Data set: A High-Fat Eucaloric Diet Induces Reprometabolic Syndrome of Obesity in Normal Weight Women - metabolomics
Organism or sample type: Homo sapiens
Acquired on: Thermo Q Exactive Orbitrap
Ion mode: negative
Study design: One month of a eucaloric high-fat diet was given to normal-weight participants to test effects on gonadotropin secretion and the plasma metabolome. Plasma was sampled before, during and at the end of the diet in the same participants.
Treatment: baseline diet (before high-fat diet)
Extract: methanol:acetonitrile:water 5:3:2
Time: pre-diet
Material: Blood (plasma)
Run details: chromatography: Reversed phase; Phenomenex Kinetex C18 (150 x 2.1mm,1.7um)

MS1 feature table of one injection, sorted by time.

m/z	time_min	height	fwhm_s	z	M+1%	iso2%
206.068	4.18	2.9e4	11	-	-	-
130.964	4.18	2.1e4	3	-	-	-
241.870	4.18	1.9e4	3	-	-	-
167.057	4.19	4.8e4	24	-	-	-
246.888	4.19	3.5e4	14	-	-	-
223.083	4.19	3.1e4	12	-	-	-
145.040	4.19	2.7e4	10	-	-	-
189.041	4.19	2.7e4	16	-	-	-
244.084	4.19	2.6e4	7	-	-	-
246.100	4.19	2.2e4	4	-	-	-
169.908	4.20	4.7e4	11	-	-	-
196.072	4.20	3.7e4	18	-	-	-
210.900	4.20	2.2e4	4	-	-	-
247.886	4.20	2.2e4	2	-	-	-
255.949	4.22	2.2e4	9	-	-	-
135.019	4.23	1.1e5	23	-	-	-
140.045	4.23	2.9e5	23	-	-	-
239.871	4.23	1.4e5	28	-	-	-
112.039	4.23	1.2e5	24	-	-	-
149.035	4.23	6.7e4	14	-	-	-
147.030	4.23	5.7e4	15	-	-	-
122.024	4.23	4.9e4	36	-	-	-
177.041	4.23	4.1e4	24	-	-	-
209.068	4.23	3.5e4	12	-	-	-
184.072	4.23	3.0e4	13	-	-	-
256.946	4.23	2.9e4	10	-	-	-
197.067	4.23	2.7e4	12	-	-	-
178.950	4.23	1.9e4	6	-	-	-
161.893	4.24	4.0e5	25	-	-	-
164.895	4.24	3.9e5	28	-	-	-
121.039	4.24	3.8e5	20	-	-	-
158.892	4.24	3.6e5	26	-	-	-
127.050	4.24	2.7e5	25	-	-	-
137.035	4.24	2.5e5	24	-	-	-
152.046	4.24	2.4e5	20	-	-	-
234.872	4.24	2.3e5	21	-	-	-
119.024	4.24	2.3e5	18	-	-	-
139.050	4.24	2.1e5	20	-	-	-
164.046	4.24	2.0e5	20	-	-	-
166.061	4.24	1.9e5	22	-	-	-
154.061	4.24	1.8e5	25	-	-	-
98.035	4.24	1.8e5	20	-	-	-
111.055	4.24	1.5e5	32	-	-	-
169.061	4.24	1.2e5	21	-	-	-
137.046	4.24	1.1e5	16	-	-	-
179.057	4.24	1.1e5	20	-	-	-
84.019	4.24	1.0e5	15	-	-	-
194.981	4.24	9.7e4	18	-	-	-
191.057	4.24	9.2e4	16	-	-	-
176.046	4.24	7.8e4	17	-	-	-
152.970	4.24	6.6e4	13	-	-	-
94.003	4.24	6.1e4	10	-	-	-
190.062	4.24	5.9e4	23	-	-	-
85.039	4.24	5.9e4	26	-	-	-
194.057	4.24	5.7e4	16	-	-	-
158.035	4.24	5.6e4	19	-	-	-
165.041	4.24	5.3e4	20	-	-	-
153.066	4.24	5.2e4	29	-	-	-
69.016	4.24	5.0e4	19	-	-	-
167.045	4.24	4.6e4	19	-	-	-
142.061	4.24	4.4e4	22	-	-	-
123.038	4.24	4.2e4	25	-	-	-
123.030	4.24	3.3e4	15	-	-	-
221.068	4.24	3.1e4	10	-	-	-
207.052	4.24	3.1e4	8	-	-	-
153.041	4.24	3.0e4	12	-	-	-
196.977	4.24	2.9e4	9	-	-	-
159.978	4.24	2.9e4	9	-	-	-
182.961	4.24	2.6e4	11	-	-	-
181.061	4.24	2.0e4	4	-	-	-
238.990	4.24	5.3e4	31	-	-	-
242.930	4.26	3.0e4	11	-	-	-
126.038	4.26	2.7e4	18	-	-	-
125.928	4.26	2.4e4	13	-	-	-
130.982	4.27	5.1e4	29	-	-	-
180.041	4.28	3.8e4	17	-	-	-
117.003	4.28	3.7e4	15	-	-	-
111.007	4.28	1.6e4	4	-	-	-
208.961	4.29	3.9e5	13	-	-	-
236.992	4.29	3.1e5	32	-	-	-
254.949	4.29	1.2e5	31	-	-	-
180.965	4.29	1.1e5	16	-	-	-
144.998	4.29	9.5e4	11	-	-	-
224.974	4.29	8.5e4	31	-	-	-
159.014	4.29	7.4e4	12	-	-	-
210.958	4.29	6.8e4	30	-	-	-
209.961	4.29	6.5e4	9	-	-	-
237.992	4.29	5.2e4	28	-	-	-
131.045	4.29	3.5e4	7	-	-	-
272.959	4.29	3.4e4	12	-	-	-
244.925	4.29	3.3e4	13	-	-	-
256.866	4.29	2.7e4	9	-	-	-
198.918	4.29	2.5e4	12	-	-	-
155.056	4.29	2.4e4	12	-	-	-
247.886	4.29	2.4e4	4	-	-	-
130.013	4.29	2.1e4	2	-	-	-
219.851	4.29	2.1e4	8	-	-	-
185.056	4.29	1.8e4	5	-	-	-
134.959	4.29	8.8e4	14	-	-	-
223.977	4.29	7.5e4	12	-	-	-
212.937	4.29	3.4e4	20	-	-	-
230.948	4.29	2.6e4	17	-	-	-
156.908	4.29	2.6e4	13	-	-	-
158.056	4.29	2.4e4	11	-	-	-
134.896	4.30	3.4e4	3	-	-	-
242.911	4.31	1.8e4	10	-	-	-
241.933	4.31	2.8e4	14	-	-	-
156.066	4.31	2.5e4	13	-	-	-
259.819	4.31	2.2e4	5	-	-	-
253.988	4.32	2.0e4	17	-	-	-
203.990	4.32	1.7e4	19	-	-	-
116.914	4.33	2.1e4	4	-	-	-
142.943	4.34	1.9e4	15	-	-	-
101.932	4.34	1.8e4	7	-	-	-
230.909	4.34	1.6e4	2	-	-	-
272.861	4.35	2.1e4	25	-	-	-
116.923	4.36	1.1e5	15	-	-	-
145.086	4.36	1.9e4	4	-	-	-
161.011	4.36	1.7e4	4	-	-	-
114.055	4.36	1.7e4	9	-	-	-
139.943	4.37	2.0e4	10	-	-	-
232.869	4.38	1.7e4	6	-	-	-
199.851	4.39	1.8e4	3	-	-	-
183.934	4.39	1.5e4	9	-	-	-
145.024	4.39	1.5e4	6	-	-	-
138.909	4.39	3.9e4	30	-	-	-
117.931	4.39	3.0e4	9	-	-	-
100.925	4.39	2.3e4	16	-	-	-
99.990	4.39	2.2e4	7	-	-	-
172.885	4.39	2.0e4	11	-	-	-
111.007	4.39	1.7e4	2	-	-	-
145.061	4.39	1.6e4	6	-	-	-
116.923	4.40	1.0e5	9	-	-	-
256.847	4.40	2.3e4	9	-	-	-
269.983	4.40	1.8e4	14	-	-	-
116.913	4.41	1.6e4	3	-	-	-
116.924	4.42	8.6e4	7	-	-	-
155.056	4.42	1.5e4	9	-	-	-
178.932	4.43	2.0e4	22	-	-	-
117.931	4.43	2.0e4	8	-	-	-
187.097	4.43	1.6e4	8	-	-	-
131.081	4.43	1.5e4	6	-	-	-
160.976	4.44	8.9e4	47	-	-	-
224.938	4.44	3.6e4	42	-	-	-
100.998	4.46	1.3e5	9	-	-	-
252.970	4.46	1.7e4	14	-	-	-
132.981	4.47	3.1e4	32	-	-	-
238.954	4.47	4.3e4	30	-	-	-
150.937	4.47	3.2e4	34	-	-	-
90.970	4.48	2.1e4	22	-	-	-
161.012	4.49	1.5e4	16	-	-	-
115.002	4.51	2.1e4	30	-	-	-
118.926	4.53	2.6e5	2	-	-	-
118.926	4.57	2.4e5	3	-	-	-
215.914	4.61	1.5e4	9	-	-	-
99.990	4.62	2.1e4	11	-	-	-
118.926	4.68	2.5e5	6	-	-	-
168.948	4.68	2.2e4	28	-	-	-
146.071	4.72	1.6e4	6	-	-	-
94.982	4.83	2.2e4	9	-	-	-
117.931	4.85	1.5e4	11	-	-	-
118.926	4.92	2.4e5	4	-	-	-
100.998	4.97	1.4e5	5	-	-	-
118.003	4.97	1.6e4	4	-	-	-
118.926	4.99	2.3e5	2	-	-	-
